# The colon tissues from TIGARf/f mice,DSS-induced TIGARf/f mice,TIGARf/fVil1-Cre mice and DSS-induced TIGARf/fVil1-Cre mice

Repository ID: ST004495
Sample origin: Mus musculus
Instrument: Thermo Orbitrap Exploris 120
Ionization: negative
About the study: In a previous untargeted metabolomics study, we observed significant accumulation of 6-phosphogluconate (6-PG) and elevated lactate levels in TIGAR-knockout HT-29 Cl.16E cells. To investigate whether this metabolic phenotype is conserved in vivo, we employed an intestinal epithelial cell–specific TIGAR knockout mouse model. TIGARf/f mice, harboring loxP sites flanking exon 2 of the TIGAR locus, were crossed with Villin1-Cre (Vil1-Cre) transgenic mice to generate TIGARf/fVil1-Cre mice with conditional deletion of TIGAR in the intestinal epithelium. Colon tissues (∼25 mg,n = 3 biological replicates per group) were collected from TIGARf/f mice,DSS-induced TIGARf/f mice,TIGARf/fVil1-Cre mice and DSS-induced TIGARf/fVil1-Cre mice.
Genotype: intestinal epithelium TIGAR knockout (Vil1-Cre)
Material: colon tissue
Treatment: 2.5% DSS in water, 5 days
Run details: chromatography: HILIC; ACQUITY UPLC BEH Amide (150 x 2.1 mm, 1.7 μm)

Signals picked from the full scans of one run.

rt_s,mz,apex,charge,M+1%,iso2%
335,510.9341,2.1e5,-,-,-
336,882.7644,3.6e5,-,-,-
336,152.9958,3.3e5,-,-,-
336,604.8655,2.2e5,-,-,-
336,335.9295,3.1e5,-,-,-
336,132.9464,2.9e5,-,-,-
336,328.9006,2.6e5,-,-,-
336,340.9269,2.3e5,-,-,-
336,330.8981,1.6e5,-,-,-
337,650.8728,1.4e6,1,19,11
337,454.9175,1.2e6,1,10,-
337,748.8500,1.1e6,1,13,14
337,338.9286,9.7e5,-,-,-
337,436.9059,9.1e5,-,-,-
337,356.9397,8.9e5,-,-,-
337,632.8614,5.1e5,1,22,51
337,82.7621,4.4e5,-,-,-
337,730.8366,3.4e5,-,-,-
337,438.9041,3.0e5,-,-,-
337,82.9841,2.1e5,-,-,-
337,828.8125,1.9e5,-,-,-
337,991.7925,1.8e5,-,-,-
337,433.9060,1.7e5,-,-,-
337,536.8817,1.7e5,-,-,-
337,142.9753,1.3e6,-,-,-
337,1038.7834,1.2e6,1,34,72
337,846.8273,1.0e6,1,17,15
337,71.8756,8.2e5,-,-,-
337,826.8560,6.6e5,1,25,64
337,944.8038,6.0e5,1,23,26
337,534.8835,5.1e5,-,-,-
337,139.9756,5.1e5,-,-,-
337,203.0871,4.5e5,-,-,-
337,240.9521,4.5e5,-,-,-
337,1042.7794,3.6e5,-,-,-
337,310.9344,3.5e5,-,-,-
337,72.0976,3.4e5,-,-,-
337,355.9187,3.4e5,-,-,-
337,590.8325,2.2e5,-,-,-
337,93.6486,2.1e5,-,-,-
337,552.8958,1.1e6,1,14,-
337,588.8341,4.0e5,-,-,-
337,120.0316,3.9e5,-,-,-
337,506.8882,3.7e5,-,-,-
337,786.7870,3.3e5,-,-,-
337,982.7399,2.4e5,-,-,-
337,551.8733,2.3e5,-,-,-
337,1022.8094,2.0e5,-,-,-
337,720.8083,1.7e5,-,-,-
337,258.9639,1.7e5,-,-,-
337,143.9705,1.7e5,-,-,-
337,508.8860,1.6e5,-,-,-
337,728.8789,1.2e6,1,22,47
337,686.8107,6.0e5,-,-,-
337,943.8075,4.0e5,-,-,-
337,980.7403,3.5e5,-,-,-
337,408.9109,3.5e5,-,-,-
337,884.7634,3.3e5,-,-,-
337,453.8961,2.9e5,-,-,-
337,426.8773,2.2e5,-,-,-
337,96.0203,2.0e5,-,-,-
337,187.0015,1.8e5,-,-,-
337,622.8311,1.7e5,-,-,-
338,784.7877,4.8e5,-,-,-
338,688.8091,3.2e5,-,-,-
338,926.8327,2.5e5,-,-,-
338,924.8332,4.0e5,-,-,-
338,314.9801,2.7e5,-,-,-
339,810.8828,1.8e5,-,-,-
339,768.8137,1.6e5,-,-,-
339,712.9048,2.7e5,-,-,-
339,670.8371,1.7e5,-,-,-
339,71.0138,1.6e5,-,-,-
339,516.9509,4.9e5,1,12,21
339,87.0087,4.8e5,-,-,-
339,614.9280,4.6e5,1,23,32
339,320.9971,1.3e6,1,10,8
339,418.9737,7.6e5,1,13,17
339,598.9543,1.6e5,-,-,-
340,495.3802,3.2e5,1,31,-
340,202.0722,1.8e5,-,-,-
340,249.1496,1.7e5,-,-,-
340,467.3488,1.9e5,1,38,-
340,328.0453,1.9e5,-,-,-
341,235.9736,1.3e6,1,6,-
341,260.0776,4.7e5,-,-,-
341,278.0882,6.6e5,-,-,-
341,99.0088,2.5e5,-,-,-
341,163.0612,1.7e5,-,-,-
341,129.0194,3.0e5,-,-,-
341,140.0354,2.9e5,-,-,-
341,88.0040,1.9e5,-,-,-
341,287.9942,1.7e5,-,-,-
341,145.0255,1.6e5,-,-,-
341,198.0747,1.3e6,1,9,-
341,87.0088,1.2e6,1,4,-
341,409.3108,1.2e6,1,30,-
341,119.0170,8.3e5,-,-,-
341,263.0593,3.0e5,-,-,-
341,214.0487,2.7e5,1,10,-
342,161.0456,8.2e5,1,7,-
342,131.0351,3.1e5,1,11,-
342,149.0456,2.9e5,-,-,-
342,73.0295,2.6e5,-,-,-
342,255.1325,2.3e5,-,-,-
342,95.0138,1.8e5,-,-,-
342,296.1351,9.2e5,1,13,-
342,221.0307,7.9e5,-,-,-
342,102.0197,7.0e5,-,-,-
342,143.0350,5.3e5,1,8,-
342,244.0827,2.3e5,1,15,-
342,83.0139,1.8e5,-,-,-
342,85.0295,6.5e5,1,5,-
342,126.0197,2.8e5,-,-,-
343,87.0088,1.0e6,-,-,-
343,201.0493,2.4e5,-,-,-
343,402.9997,2.7e5,1,12,-
343,88.0040,2.4e5,-,-,-
343,223.0201,7.5e5,-,-,-
343,112.9856,7.4e5,-,-,-
343,143.9915,3.9e5,-,-,-
343,152.9959,1.9e5,-,-,-
344,88.0040,2.6e5,-,-,-
344,151.0184,2.1e5,-,-,-
344,120.0316,3.5e5,-,-,-
344,204.0779,1.7e5,-,-,-
344,182.0320,1.2e6,1,5,-
344,139.0262,7.3e5,1,4,12
344,305.0231,5.8e5,1,10,-
344,124.0073,2.9e5,-,-,-
344,96.0204,2.9e5,-,-,-
345,166.0292,5.0e5,-,-,-
345,387.0257,1.8e5,-,-,-
345,112.9857,7.9e5,-,-,-
345,146.9660,6.5e5,-,-,-
345,239.0773,1.6e5,-,-,-
345,269.0879,3.6e5,-,-,-
345,79.9568,2.2e5,-,-,-
345,367.1047,1.4e6,1,14,4
345,242.0518,3.7e5,-,-,-
345,366.1086,3.6e5,-,-,-
345,83.0251,3.6e5,-,-,-
345,188.0136,3.5e5,-,-,-
345,221.9845,2.4e5,-,-,-
345,341.0833,2.2e5,1,15,-
345,224.9590,2.1e5,-,-,-
346,144.0302,8.6e5,1,6,-
346,119.9758,2.6e5,-,-,-
346,126.0196,8.1e5,-,-,-
346,403.1024,6.1e5,-,-,-
346,364.0912,5.7e5,-,-,-
346,145.0143,5.7e5,-,-,-
346,304.0708,5.1e5,-,-,-
346,433.9743,3.5e5,-,-,-
346,82.0298,3.3e5,-,-,-
346,491.1552,1.7e5,-,-,-
346,387.1074,1.7e5,-,-,-
346,596.9452,1.6e5,-,-,-
346,574.9630,1.6e5,-,-,-
346,110.9852,2.6e5,-,-,-
346,809.0182,2.3e5,-,-,-
347,278.9814,4.3e5,-,-,-
347,121.0296,2.2e5,-,-,-
347,521.0332,1.2e6,1,13,-
347,646.0481,4.5e5,1,22,29
347,896.0766,3.7e5,-,-,-
347,81.9531,2.6e5,-,-,-
347,1021.0914,2.3e5,1,47,-
347,999.1089,9.9e5,1,33,41
347,537.0071,8.8e5,1,16,24
347,662.0217,3.5e5,-,-,-
347,936.6035,3.2e5,2,60,-
347,80.9652,2.8e5,-,-,-
347,165.0193,2.7e5,-,-,-
347,137.9867,2.5e5,-,-,-
347,475.1238,1.7e5,-,-,-
347,125.0043,9.0e5,-,-,-
347,771.0622,6.7e5,1,20,32
347,122.9759,5.0e5,-,-,-
347,106.9809,3.6e5,-,-,-
347,203.0871,3.5e5,-,-,-
347,134.8947,3.4e5,-,-,-
347,912.0503,2.4e5,-,-,-
347,121.9720,2.0e5,-,-,-
347,205.9220,1.9e5,-,-,-
348,211.0013,7.1e5,-,-,-
348,116.0354,6.5e5,-,-,-
348,396.0183,5.1e5,-,-,-
348,787.0363,4.7e5,1,23,-
348,74.0247,3.9e5,-,-,-
348,411.9925,3.1e5,-,-,-
348,116.9285,2.3e5,-,-,-
348,350.1086,2.0e5,-,-,-
348,112.0517,1.8e5,-,-,-
348,523.0291,2.1e5,-,-,-
348,281.9965,1.6e5,-,-,-
348,85.0043,9.7e5,-,-,-
348,558.9891,4.0e5,-,-,-
348,543.0151,3.5e5,-,-,-
348,217.0830,2.6e5,-,-,-
